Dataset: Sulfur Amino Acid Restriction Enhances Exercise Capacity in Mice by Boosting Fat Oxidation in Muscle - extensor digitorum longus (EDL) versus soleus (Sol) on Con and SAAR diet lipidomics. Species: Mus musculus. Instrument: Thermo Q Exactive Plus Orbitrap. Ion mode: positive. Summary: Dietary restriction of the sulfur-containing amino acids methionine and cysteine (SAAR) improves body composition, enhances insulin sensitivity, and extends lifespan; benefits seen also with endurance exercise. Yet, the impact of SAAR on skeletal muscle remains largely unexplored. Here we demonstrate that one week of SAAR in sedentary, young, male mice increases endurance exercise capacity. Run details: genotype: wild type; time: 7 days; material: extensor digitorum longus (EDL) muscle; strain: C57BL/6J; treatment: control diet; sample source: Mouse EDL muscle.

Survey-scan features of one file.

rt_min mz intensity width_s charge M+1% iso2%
13.87 776.523 6.3e5 14 1 52 -
13.87 899.682 3.5e5 10 - - -
13.87 782.873 3.1e5 12 - - -
13.89 783.267 6.1e5 7 1 54 -
13.89 759.241 5.3e5 11 1 55 -
13.91 963.904 1.3e6 29 1 66 -
13.91 814.571 3.6e5 14 1 72 -
13.91 806.066 3.0e5 8 - - -
13.94 790.537 1.2e6 10 1 54 -
13.94 781.872 5.8e5 12 - - -
13.94 820.523 3.1e5 7 - - -
13.96 906.598 2.8e5 7 1 81 -
13.96 430.375 2.0e5 6 - - -
13.98 693.686 5.0e5 10 1 49 -
13.98 384.325 3.4e5 17 - - -
13.98 447.346 3.2e5 14 1 21 -
13.98 831.820 2.8e5 7 1 69 -
13.98 840.619 1.9e5 7 - - -
13.98 445.367 1.9e5 14 - - -
14.01 792.553 1.7e6 10 1 54 -
14.01 369.351 6.9e5 12 1 40 -
14.01 716.556 6.0e5 6 1 45 -
14.01 807.854 5.9e5 8 1 48 -
14.01 768.551 5.3e5 11 1 43 -
14.01 744.552 3.8e5 11 1 50 -
14.01 383.330 2.5e5 8 - - -
14.03 778.538 3.7e5 10 - - -
14.03 735.617 3.7e5 6 - - -
14.03 925.701 3.3e5 8 - - -
14.03 763.853 3.0e5 7 1 48 -
14.03 623.481 2.9e5 10 - - -
14.03 833.355 2.1e5 10 1 57 -
14.03 730.978 1.9e5 10 - - -
14.05 718.574 7.7e5 11 1 36 -
14.05 809.320 5.9e5 10 1 51 -
14.05 866.637 2.9e5 10 1 70 -
14.05 802.478 1.9e5 10 - - -
14.07 753.587 8.4e5 12 1 38 -
14.07 881.637 7.2e5 11 1 52 -
14.07 512.430 5.7e5 10 1 41 -
14.07 694.459 5.6e5 10 1 48 -
14.07 677.432 4.0e5 8 1 61 -
14.07 765.197 3.7e5 10 1 52 -
14.07 750.600 2.5e5 10 - - -
14.07 696.648 2.3e5 11 - - -
14.07 624.482 2.1e5 14 1 33 -
14.07 688.633 2.0e5 22 - - -
14.10 882.599 1.3e6 10 1 54 18
14.10 397.367 4.4e5 10 1 27 -
14.10 807.842 3.7e5 8 - - -
14.10 851.625 2.9e5 10 1 44 -
14.10 846.540 2.7e5 10 1 52 -
14.10 446.362 2.6e5 7 - - -
14.10 926.703 1.9e5 8 - - -
14.10 732.238 1.8e5 7 - - -
14.10 838.612 1.8e5 10 - - -
14.12 722.512 5.2e5 8 1 42 -
14.12 642.317 4.2e5 10 1 36 -
14.12 659.343 2.7e5 7 - - -
14.12 763.840 2.4e5 8 1 56 -
14.14 818.567 4.4e5 14 1 48 -
14.14 746.511 3.7e5 11 1 63 -
14.14 458.102 3.6e5 10 - - -
14.14 762.504 2.5e5 7 - - -
14.14 668.615 2.5e5 22 - - -
14.17 733.929 4.5e5 10 1 43 -
14.17 783.877 2.4e5 8 1 48 -
14.19 864.552 1.2e6 8 1 61 21
14.19 785.286 2.6e5 19 1 48 -
14.19 759.671 2.3e5 14 - - -
14.19 792.619 1.9e5 8 - - -
14.21 735.203 5.6e5 10 1 41 -
14.21 794.566 4.4e5 11 1 46 -
14.21 851.684 2.8e5 11 1 64 -
14.21 770.568 1.9e5 6 - - -
14.24 858.600 1.7e6 11 1 59 16
14.24 649.518 8.7e5 10 1 56 12
14.24 907.652 5.0e5 8 1 52 -
14.24 634.541 2.9e5 6 - - -
14.24 863.625 2.6e5 14 1 44 -
14.24 552.462 2.5e5 8 - - -
14.24 791.251 2.5e5 10 1 50 -
14.24 703.653 2.3e5 8 - - -
14.24 725.531 2.3e5 8 - - -
14.24 622.540 2.2e5 7 - - -
14.24 665.582 1.9e5 10 - - -
14.26 812.554 1.2e6 10 1 69 22
14.26 631.446 4.9e5 8 1 49 -
14.26 674.511 4.4e5 11 1 48 -
14.26 649.496 4.2e5 10 1 32 27
14.26 724.604 2.4e5 17 - - -
14.26 608.525 1.9e5 7 - - -
14.28 757.622 5.0e5 15 1 58 -
14.28 746.676 1.9e5 21 1 72 -
14.28 746.285 1.8e5 10 - - -
14.31 788.520 5.7e5 10 1 55 -
14.31 430.375 3.0e5 24 - - -
14.31 625.519 2.0e5 7 1 24 -
14.35 761.263 7.6e5 10 1 53 -
14.35 833.673 3.7e5 10 - - -
14.35 862.534 2.5e5 11 - - -
14.37 759.917 1.3e6 12 1 50 14
14.37 429.372 9.8e5 24 - - -
14.37 760.823 2.2e5 8 - - -
14.40 744.591 1.2e6 14 1 47 17
14.40 733.622 1.1e6 12 1 52 -
14.40 761.247 1.0e6 7 1 51 -
14.40 877.699 7.5e5 14 1 61 -
14.40 798.540 7.4e5 15 1 50 -
14.40 846.599 6.9e5 14 1 63 -
14.40 847.687 2.6e5 8 1 61 -
14.40 760.832 2.3e5 8 - - -
14.40 770.594 2.1e5 8 - - -
14.42 692.522 1.1e6 10 1 36 -
14.42 771.573 9.3e5 10 2 110 -
14.42 794.558 5.0e5 11 - - -
14.42 586.438 3.6e5 10 1 40 -
14.42 760.350 2.2e5 10 - - -
14.44 818.637 5.1e5 14 1 58 -
14.47 728.603 6.8e5 10 1 52 -
14.47 561.560 3.3e5 12 1 42 -
14.47 800.519 2.2e5 11 1 66 -
14.49 607.391 5.0e5 12 1 46 -
14.49 783.636 4.1e5 10 1 61 -
14.49 650.644 3.2e5 15 - - -
14.49 732.590 2.2e5 10 - - -
14.51 536.467 1.8e6 10 1 37 10
14.51 563.575 1.3e6 10 1 32 -
14.51 552.404 7.2e5 8 1 34 -
14.51 865.642 6.6e5 11 1 60 -
14.51 385.273 5.2e5 11 1 26 -
14.51 814.570 4.8e5 15 1 49 -
14.51 730.538 4.1e5 11 - - -
14.51 266.284 3.8e5 10 - - -
14.51 749.175 3.2e5 10 1 52 -
14.51 508.282 2.2e5 11 - - -
14.51 541.422 2.1e5 7 - - -
14.54 804.589 1.1e6 18 1 50 -
14.54 774.707 1.1e6 14 1 67 -
14.54 607.508 8.5e5 11 1 40 -
14.54 746.677 5.3e5 11 1 45 -
14.54 729.650 4.9e5 12 1 60 20
14.54 404.315 4.6e5 8 - - -
14.54 746.570 4.3e5 10 - - -
14.54 776.616 4.1e5 7 1 37 -
14.54 730.681 3.8e5 12 1 60 -
14.54 364.260 3.5e5 10 - - -
14.54 718.617 3.2e5 11 - - -
14.54 747.873 3.2e5 10 1 52 -
14.54 666.600 2.9e5 10 - - -
14.54 458.362 2.8e5 7 - - -
14.54 444.419 2.7e5 8 - - -
14.54 482.493 2.5e5 12 - - -
14.54 437.434 2.5e5 19 - - -
14.54 725.397 2.0e5 8 - - -
14.56 517.472 1.8e6 8 1 37 -
14.56 723.600 1.7e6 12 1 54 12
14.56 698.263 1.4e6 7 1 25 -
14.56 713.655 1.2e6 12 1 55 14
14.56 358.200 1.2e6 11 1 27 -
14.56 754.537 1.0e6 11 1 42 -
14.56 491.457 9.3e5 8 1 27 -
14.56 784.728 7.6e5 12 1 66 -
14.56 396.383 7.2e5 8 1 30 -
14.56 505.472 6.9e5 8 - - -
14.56 490.389 6.5e5 8 1 33 -
14.56 759.672 6.3e5 10 - - -
14.56 861.618 5.7e5 11 1 38 -
14.56 770.606 5.7e5 7 1 53 -
14.56 463.425 5.5e5 8 1 45 -
14.56 786.744 5.2e5 7 1 46 -
14.56 279.158 5.0e5 10 - - -
14.56 360.323 4.1e5 8 1 38 -
14.56 464.373 4.1e5 8 - - -
14.56 384.325 3.8e5 14 1 33 -
14.56 613.271 3.4e5 11 - - -
14.56 265.252 2.7e5 15 - - -
14.56 466.258 2.5e5 10 - - -
14.56 251.164 2.5e5 10 - - -
14.56 552.571 2.5e5 8 - - -
14.56 718.644 2.4e5 17 1 55 -
14.56 277.179 2.3e5 18 - - -
14.56 325.309 2.3e5 8 - - -
14.56 456.323 2.2e5 6 - - -
14.56 835.727 2.0e5 7 - - -
14.56 663.639 2.0e5 11 - - -
14.56 655.318 1.9e5 6 - - -
14.58 788.722 1.6e6 10 1 55 15
14.58 800.723 1.5e6 14 1 54 -
14.58 772.728 1.3e6 8 1 56 13
14.58 413.266 1.3e6 8 1 26 -
14.58 866.568 1.2e6 11 1 61 21
14.58 707.605 8.1e5 11 1 48 -
14.58 802.739 8.1e5 10 1 66 -
14.58 478.316 8.1e5 11 1 41 -
14.58 758.713 8.0e5 11 1 62 -
14.58 702.649 7.5e5 12 1 64 15
14.58 704.628 7.4e5 14 1 16 -
14.58 667.612 6.7e5 14 - - -
14.58 663.453 6.3e5 11 - - -
14.58 684.611 5.9e5 12 - - -
14.58 759.411 5.2e5 7 - - -
14.58 288.289 4.7e5 10 - - -
14.58 746.511 4.6e5 7 - - -
14.58 699.603 4.2e5 14 1 47 -
14.58 478.388 4.0e5 8 1 32 -
14.58 637.623 3.6e5 10 - - -
14.58 258.279 3.6e5 11 - - -
14.58 669.334 3.6e5 10 1 26 -
14.58 468.477 3.5e5 11 - - -
14.58 667.662 3.5e5 11 - - -
14.58 743.677 3.5e5 11 1 35 -
14.58 818.734 3.3e5 11 1 67 -
14.58 553.389 3.1e5 8 - - -
14.58 447.346 3.1e5 11 - - -
14.58 425.377 2.8e5 8 - - -
14.58 465.466 2.8e5 10 - - -
14.58 697.364 2.7e5 10 1 43 -
14.58 783.670 2.7e5 6 - - -
14.58 844.652 2.6e5 21 - - -
14.58 283.262 2.4e5 11 - - -
14.58 423.361 2.3e5 11 - - -
14.58 768.754 2.1e5 11 - - -
14.58 730.514 2.0e5 10 - - -
14.58 731.542 2.0e5 18 - - -
14.58 566.587 2.0e5 7 - - -
14.58 680.479 1.9e5 8 - - -
14.58 282.278 1.9e5 10 - - -
14.58 366.372 1.8e5 8 - - -
14.61 804.553 8.5e5 11 1 52 -
14.61 451.450 4.8e5 14 1 42 -
14.61 668.616 4.8e5 12 - - -
14.61 740.521 2.9e5 10 1 51 -
14.61 739.575 2.3e5 15 - - -
14.61 787.298 2.0e5 8 - - -
14.63 538.519 8.9e5 10 1 40 -
14.63 872.556 6.8e5 14 1 47 -
14.63 520.508 5.1e5 8 1 46 -
14.63 836.363 2.5e5 14 - - -
14.63 411.361 2.2e5 12 - - -
14.63 577.518 1.9e5 7 - - -
14.65 892.653 5.5e5 15 1 65 23
14.65 951.715 4.9e5 11 1 63 -
14.65 740.557 1.9e5 6 - - -
14.67 833.832 1.0e6 11 1 58 13
14.67 796.524 7.3e5 12 1 52 -
14.67 835.380 6.9e5 11 1 47 17
14.67 839.612 3.5e5 11 - - -
14.67 785.895 3.1e5 18 1 57 -
14.70 780.554 5.1e5 12 1 60 -
14.70 845.587 3.6e5 10 2 131 -
14.70 903.714 2.2e5 14 - - -
14.72 835.364 7.9e5 14 - - -
14.72 814.612 5.6e5 10 - - -
14.72 787.311 3.0e5 12 1 44 -
14.72 824.557 1.9e5 19 1 64 -
14.74 822.094 3.1e5 12 - - -
14.74 811.341 2.8e5 10 - - -
14.74 834.096 2.7e5 8 - - -
14.74 927.716 1.9e5 7 - - -
14.77 809.866 2.7e5 12 1 49 -
14.77 848.554 2.2e5 8 - - -
14.79 772.525 7.2e5 10 1 38 -
14.79 647.458 5.0e5 10 1 51 -
14.79 811.327 2.1e5 11 - - -
14.79 882.597 2.0e5 8 - - -
14.81 445.367 6.4e5 11 1 32 -
14.81 753.563 6.4e5 7 1 30 -
14.81 809.652 4.0e5 17 - - -
14.81 868.653 2.4e5 11 1 57 -
14.84 842.567 1.6e6 10 1 56 22
14.84 820.584 1.3e6 11 1 53 -
14.84 426.336 3.5e5 10 1 46 -
14.86 465.466 4.2e5 31 1 40 -
14.86 679.374 2.3e5 8 1 36 -
14.86 797.650 2.2e5 10 - - -
14.88 495.404 8.7e5 10 1 36 -
14.88 791.843 7.4e5 14 1 51 14
14.88 934.733 4.5e5 17 - - -
14.88 556.493 4.3e5 12 1 33 -
14.88 772.585 3.5e5 11 1 44 -
14.88 778.566 2.5e5 11 - - -
14.88 830.509 2.0e5 18 1 71 -
14.88 396.419 2.0e5 8 - - -
14.91 564.534 1.5e6 14 1 41 9
14.91 796.563 1.3e6 12 1 14 -
14.91 793.276 5.5e5 7 1 47 -
14.91 893.673 2.9e5 11 1 86 56
14.91 806.604 2.4e5 15 - - -
14.93 909.668 1.7e6 11 1 54 18
14.93 865.641 8.9e5 10 1 51 -
14.93 546.524 8.1e5 12 1 42 -
14.93 624.417 6.0e5 10 1 55 -
14.93 879.657 5.8e5 12 1 73 -
14.93 891.657 4.2e5 14 - - -
14.93 580.602 2.8e5 14 1 40 -
14.93 708.511 2.7e5 12 1 46 -
14.93 706.494 2.5e5 8 1 51 -
14.95 439.251 6.1e5 10 - - -
14.95 676.527 4.6e5 12 1 39 -
14.95 680.479 4.4e5 14 1 53 -
14.95 639.374 3.9e5 8 - - -
14.95 651.513 3.3e5 11 1 67 44
14.95 935.737 2.4e5 15 - - -
14.95 800.556 2.2e5 14 - - -
14.95 603.534 2.1e5 17 1 59 -
14.98 625.576 8.3e5 12 1 38 -
14.98 694.496 5.5e5 11 1 54 -
14.98 778.574 3.0e5 10 1 68 -
14.98 885.667 2.1e5 10 1 47 -
14.98 467.409 2.0e5 12 - - -
14.98 724.507 1.9e5 10 1 59 -
15.00 793.262 4.8e5 7 1 51 -
15.00 627.534 4.2e5 10 1 54 -
15.00 475.378 3.1e5 15 1 46 -
15.02 540.462 1.2e6 7 1 34 -
15.02 545.456 4.5e5 7 1 22 -
15.02 868.584 3.9e5 10 1 54 -
15.02 642.603 2.0e5 12 - - -
15.02 538.438 2.0e5 7 - - -
15.02 870.668 1.9e5 7 - - -
15.04 772.630 1.5e6 10 1 46 12
15.04 796.620 1.2e6 10 1 52 20
15.04 790.537 8.3e5 15 1 52 -
15.04 732.554 5.6e5 18 1 39 -
15.04 584.561 5.6e5 10 1 36 -
15.04 674.289 4.9e5 13 1 28 -
15.04 738.543 3.5e5 11 1 54 -
15.04 754.619 3.0e5 10 1 57 -
15.04 550.217 2.6e5 14 1 40 -
15.07 784.584 1.1e6 13 1 45 -
15.07 636.640 6.7e5 14 1 47 -
15.07 802.597 6.4e5 10 1 42 -
15.07 559.517 5.5e5 10 1 32 -
15.07 751.412 4.5e5 11 1 39 -
15.07 479.319 2.6e5 39 - - -
15.07 732.590 2.2e5 10 - - -
15.07 840.551 2.0e5 13 - - -
15.07 680.525 1.9e5 13 - - -
15.09 552.535 1.3e6 10 1 35 -
15.09 630.509 9.3e5 10 1 37 -
15.09 791.344 8.0e5 8 1 31 -
15.09 870.597 4.8e5 11 1 56 -
15.09 960.749 4.7e5 15 1 62 -
15.09 282.279 3.9e5 39 - - -
15.09 610.624 3.4e5 13 1 42 -
15.09 482.493 2.1e5 31 - - -
15.11 724.525 7.8e5 11 1 42 -
15.11 534.524 7.2e5 8 1 50 -
15.11 624.640 7.0e5 11 1 34 -
15.11 647.458 5.9e5 8 1 47 -
15.11 429.372 4.9e5 42 1 31 -
15.11 479.409 4.2e5 11 1 30 -
15.11 822.599 3.5e5 13 1 63 -
15.11 796.298 3.4e5 10 - - -
15.11 561.451 2.8e5 13 - - -
15.11 638.656 2.4e5 10 - - -
15.11 447.346 2.3e5 40 - - -
15.11 561.524 2.2e5 8 - - -
15.11 277.179 2.1e5 44 - - -
15.11 653.551 1.9e5 10 - - -
15.14 816.551 1.2e6 10 1 47 -
15.14 794.603 1.2e6 15 - - -
15.14 764.559 9.2e5 11 1 42 -
15.14 858.597 8.8e5 24 1 61 -
15.14 770.605 8.3e5 17 1 50 -
15.14 510.394 4.5e5 8 1 26 -
15.14 413.266 4.1e5 36 - - -
15.14 840.587 2.7e5 10 1 56 -
15.14 678.676 1.8e5 14 - - -
15.16 658.596 8.5e5 44 1 21 -
15.16 553.390 2.0e5 29 - - -
15.16 705.562 1.9e5 8 - - -
15.18 650.571 1.5e6 10 1 41 10
15.18 662.572 1.3e6 10 1 49 -
15.18 636.556 1.2e6 10 1 40 -
15.18 702.648 7.6e5 49 - - -
15.18 684.611 5.9e5 44 - - -
15.18 580.493 5.9e5 11 1 45 -
15.18 585.449 3.9e5 10 1 53 -
15.18 826.572 3.4e5 10 1 53 -
15.18 664.588 3.4e5 13 - - -
15.18 621.520 2.0e5 7 - - -
15.18 645.520 2.0e5 7 - - -
15.18 452.482 1.9e5 8 - - -
15.21 659.478 1.1e6 11 1 43 12
15.21 754.564 4.7e5 8 - - -
15.21 789.324 2.9e5 13 1 47 -
15.21 427.393 2.3e5 22 - - -
15.21 884.613 2.3e5 10 - - -
15.21 905.731 2.1e5 11 1 65 -
15.21 802.573 2.0e5 7 - - -
15.21 592.602 2.0e5 10 - - -
15.23 761.653 7.6e5 13 1 51 15
15.23 445.367 6.9e5 10 1 26 -
15.23 844.584 4.0e5 10 1 63 -
15.23 702.235 2.7e5 14 1 59 95
15.23 688.209 2.0e5 11 - - -
15.25 720.553 1.2e6 10 1 43 14
15.25 828.550 7.4e5 14 1 60 -
